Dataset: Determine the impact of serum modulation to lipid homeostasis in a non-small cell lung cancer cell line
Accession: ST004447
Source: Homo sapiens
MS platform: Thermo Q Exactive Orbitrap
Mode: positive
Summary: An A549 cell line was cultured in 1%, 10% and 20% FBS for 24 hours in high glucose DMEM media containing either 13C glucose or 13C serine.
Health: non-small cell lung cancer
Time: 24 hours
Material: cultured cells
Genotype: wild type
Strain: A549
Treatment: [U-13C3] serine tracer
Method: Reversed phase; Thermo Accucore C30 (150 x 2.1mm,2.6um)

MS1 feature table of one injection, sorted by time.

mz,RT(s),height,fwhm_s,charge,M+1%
786.475,1047,2.3e5,9,-,-
774.251,1047,2.0e5,11,-,-
273.339,1047,1.7e5,7,-,-
350.325,1047,1.3e5,9,-,-
676.525,1048,4.9e5,10,1,41
818.426,1048,2.9e5,32,-,-
729.053,1048,2.4e5,5,-,-
781.051,1048,2.4e5,15,-,-
746.494,1048,1.6e5,7,-,-
669.445,1048,1.3e5,7,-,-
818.567,1048,1.1e5,5,-,-
717.527,1049,5.3e5,5,2,63
796.504,1049,5.1e5,7,-,-
729.020,1049,2.5e5,6,-,-
1079.798,1049,2.4e5,4,2,138
753.542,1049,1.7e5,10,-,-
788.474,1049,1.5e5,5,-,-
594.160,1049,1.4e5,25,-,-
568.533,1049,7.5e5,6,1,47
944.634,1049,2.3e5,8,1,62
762.528,1049,2.0e5,4,-,-
594.484,1049,1.5e5,7,-,-
715.509,1049,1.5e5,8,-,-
1083.800,1049,1.5e5,7,-,-
528.373,1049,1.3e5,17,-,-
1081.814,1049,1.3e5,5,2,197
470.258,1049,1.2e5,23,-,-
604.347,1049,1.1e5,40,-,-
729.555,1050,4.2e5,4,-,-
742.026,1050,3.8e5,6,-,-
716.512,1050,2.2e5,12,-,-
1012.789,1050,1.4e5,7,-,-
906.669,1050,1.3e5,3,-,-
818.588,1050,9.7e4,5,-,-
499.365,1050,9.1e4,5,-,-
740.044,1050,3.7e5,5,2,102
303.143,1050,2.7e5,8,-,-
1271.057,1050,2.5e5,5,-,-
494.475,1050,2.4e5,27,-,-
1094.791,1050,2.3e5,5,-,-
1249.075,1050,2.3e5,3,1,67
779.574,1050,1.3e5,8,-,-
1091.827,1050,1.0e5,3,-,-
811.286,1051,4.4e5,8,-,-
860.605,1051,3.5e5,13,-,-
1107.296,1051,3.3e5,5,2,115
271.311,1051,3.3e5,6,-,-
822.585,1051,2.7e5,13,-,-
1105.814,1051,2.7e5,6,-,-
813.494,1051,2.6e5,9,1,56
786.538,1051,2.6e5,6,-,-
794.260,1051,2.4e5,6,-,-
338.180,1051,2.0e5,91,-,-
792.589,1051,1.7e5,7,-,-
1095.327,1051,1.7e5,6,2,118
888.440,1051,1.6e5,19,-,-
249.132,1051,1.3e5,6,-,-
1297.073,1051,5.8e5,5,1,100
1275.091,1051,5.4e5,6,-,-
524.529,1051,4.4e5,6,-,-
1093.310,1051,2.8e5,5,2,100
445.119,1051,2.8e5,318,-,-
737.564,1051,2.5e5,5,-,-
1097.309,1051,2.0e5,9,-,-
756.040,1051,1.9e5,4,-,-
793.557,1051,1.7e5,4,-,-
338.143,1051,1.4e5,7,-,-
399.250,1051,1.3e5,90,-,-
908.235,1051,1.1e5,3,-,-
557.408,1051,9.6e4,6,-,-
542.540,1052,5.6e5,5,-,-
729.055,1052,4.2e5,8,1,55
758.284,1052,3.0e5,4,-,-
661.525,1052,2.6e5,5,-,-
878.573,1052,2.6e5,4,1,54
596.167,1052,2.0e5,16,-,-
429.088,1052,1.6e5,5,-,-
732.300,1052,1.5e5,11,-,-
1096.809,1053,5.5e5,6,-,-
970.650,1053,3.1e5,19,1,80
507.525,1053,2.4e5,6,-,-
1094.824,1053,2.2e5,4,1,90
512.378,1053,1.1e5,8,-,-
1276.094,1053,5.1e5,5,1,55
885.617,1053,4.1e5,22,-,-
245.246,1053,3.9e5,17,-,-
745.046,1053,2.8e5,9,-,-
1299.078,1053,2.2e5,6,-,-
832.238,1053,2.0e5,16,-,-
761.630,1053,1.9e5,7,-,-
812.291,1053,1.6e5,7,-,-
630.330,1053,1.6e5,11,-,-
336.310,1053,1.6e5,6,-,-
512.414,1053,1.4e5,13,-,-
755.035,1054,7.3e5,9,-,-
1120.305,1054,7.1e5,3,2,90
1109.314,1054,6.9e5,5,2,119
812.492,1054,4.5e5,8,-,-
1106.319,1054,2.5e5,6,2,75
847.600,1054,2.1e5,10,-,-
